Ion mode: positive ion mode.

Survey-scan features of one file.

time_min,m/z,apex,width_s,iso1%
17.83,124.961,3.2e1,2,-
17.83,127.969,2.8e1,5,-
17.83,158.006,2.5e1,3,-
17.83,476.729,2.0e1,3,-
17.84,137.965,6.6e1,6,-
17.84,358.814,5.6e1,2,-
17.84,475.719,3.1e1,4,-
17.85,214.890,1.9e1,6,-
17.85,414.791,1.9e1,3,-
17.88,170.971,2.3e1,4,-
17.88,145.930,4.7e1,13,-
17.88,425.779,3.2e1,5,-
17.88,446.707,2.5e1,6,-
17.88,124.959,2.4e1,5,-
17.89,133.928,7.1e1,3,-
17.89,239.889,7.0e1,4,-
17.89,293.859,6.1e1,4,-
17.89,294.861,5.6e1,5,-
17.89,254.914,5.2e1,2,-
17.89,248.861,2.0e1,3,-
17.89,143.917,1.8e1,4,-
17.89,402.758,1.2e1,2,-
17.90,174.954,5.0e1,3,-
17.90,163.994,2.5e1,10,-
17.91,171.994,6.4e1,16,-
17.91,434.717,3.6e1,5,-
17.92,408.781,6.2e1,4,-
17.92,156.968,5.9e1,5,-
17.92,155.989,3.0e1,4,-
17.92,152.995,2.1e1,7,-
17.92,330.797,1.3e1,4,-
17.93,112.959,6.2e1,22,-
17.93,408.786,5.8e1,5,-
17.93,110.520,5.3e1,12,-
17.93,143.959,5.0e1,9,-
17.93,304.890,4.8e1,7,-
17.93,404.796,1.8e1,3,-
17.94,137.988,2.1e1,3,-
17.94,261.873,1.1e1,4,-
17.94,172.955,3.4e1,7,-
